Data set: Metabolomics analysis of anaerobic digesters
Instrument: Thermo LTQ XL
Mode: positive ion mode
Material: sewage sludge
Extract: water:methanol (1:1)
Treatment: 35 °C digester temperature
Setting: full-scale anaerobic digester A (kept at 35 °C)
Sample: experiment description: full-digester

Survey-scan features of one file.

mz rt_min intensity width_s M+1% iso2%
288.116 11.74 3.4e4 33 - -
239.043 11.76 3.8e4 13 - -
212.106 11.76 2.7e4 16 - -
269.003 11.76 1.8e4 9 - -
217.061 11.77 1.2e5 16 - -
326.067 11.79 8.8e4 34 - -
218.943 11.79 6.6e4 50 - -
268.098 11.79 6.0e4 10 - -
300.946 11.79 4.1e4 27 - -
610.180 11.79 2.0e4 9 - -
237.944 11.79 1.4e4 12 - -
178.924 11.79 1.4e4 10 - -
65.012 11.79 1.3e4 10 - -
352.004 11.79 1.3e4 6 - -
82.026 11.80 3.5e4 21 - -
286.102 11.80 2.1e4 7 - -
266.157 11.80 1.5e4 45 - -
255.017 11.80 1.4e4 13 - -
140.068 11.80 1.3e4 4 - -
308.252 11.80 1.2e4 8 - -
101.070 11.80 1.2e4 5 - -
195.079 11.82 2.6e5 13 - -
120.963 11.82 2.6e4 8 - -
308.110 11.82 1.9e4 39 - -
601.688 11.82 1.6e4 4 - -
286.106 11.83 7.6e4 29 - -
186.991 11.83 3.0e4 10 - -
278.921 11.83 2.8e4 10 - -
451.649 11.83 2.5e4 8 - -
324.061 11.83 2.5e4 20 - -
286.099 11.83 2.1e4 11 - -
134.966 11.83 1.8e4 15 - -
452.636 11.84 2.4e4 14 - -
321.047 11.84 1.1e4 6 - -
459.137 11.86 1.8e4 11 - -
124.086 11.86 1.5e4 12 - -
288.121 11.86 1.5e4 5 - -
388.036 11.86 1.4e4 9 - -
188.999 11.86 1.3e4 11 - -
609.175 11.87 9.5e4 68 - -
180.978 11.87 8.3e4 59 - -
289.113 11.87 2.2e4 18 - -
308.079 11.87 2.2e4 34 - -
348.048 11.87 1.9e4 7 - -
146.093 11.87 1.7e4 36 - -
122.964 11.89 5.6e4 46 - -
80.948 11.89 4.8e4 5 - -
330.059 11.89 1.7e4 14 - -
81.987 11.90 4.7e4 7 - -
76.075 11.90 2.0e4 22 - -
180.987 11.92 5.3e4 16 - -
268.097 11.92 5.3e4 16 - -
268.103 11.92 4.6e4 39 - -
233.035 11.92 3.3e4 5 - -
96.921 11.92 2.9e4 15 - -
220.941 11.92 1.9e4 12 - -
602.189 11.92 1.3e4 8 - -
324.078 11.93 1.5e4 6 - -
311.095 11.95 2.7e4 30 - -
368.051 11.95 1.8e4 15 - -
413.083 11.95 1.6e4 15 - -
413.085 11.96 1.1e4 8 - -
136.940 11.98 2.0e5 61 - -
80.948 11.98 5.1e4 28 - -
112.895 11.98 1.2e4 11 - -
165.109 11.99 7.3e4 24 - -
199.180 11.99 1.1e4 13 - -
597.172 12.01 1.3e4 14 - -
81.988 12.02 4.4e4 12 - -
104.997 12.02 2.5e4 9 - -
105.007 12.02 1.4e4 25 - -
134.966 12.02 1.2e4 13 - -
286.970 12.02 1.1e4 19 - -
74.096 12.03 3.1e5 21 - -
308.083 12.03 2.3e4 8 - -
104.107 12.05 5.3e4 18 - -
308.065 12.05 1.1e4 11 - -
62.981 12.05 1.1e4 9 - -
286.183 12.05 1.0e4 10 - -
308.018 12.05 9.2e3 12 - -
308.104 12.06 5.4e4 31 - -
270.093 12.06 1.3e4 25 - -
194.726 12.06 1.3e4 8 - -
307.938 12.06 1.2e4 4 - -
138.938 12.08 3.2e4 14 - -
96.921 12.08 2.8e4 25 - -
178.924 12.08 1.2e4 5 - -
60.063 12.08 1.1e4 19 - -
105.042 12.09 1.2e5 21 - -
265.111 12.09 1.4e4 24 - -
193.142 12.09 1.4e4 11 - -
269.097 12.12 1.1e4 11 - -
165.013 12.14 2.8e5 19 - -
123.091 12.14 3.8e4 5 - -
610.178 12.14 2.1e4 17 - -
286.135 12.14 1.3e4 6 - -
121.974 12.14 1.0e4 4 - -
450.648 12.15 2.0e5 30 39 -
595.196 12.15 5.8e4 29 - -
331.081 12.15 3.7e4 11 - -
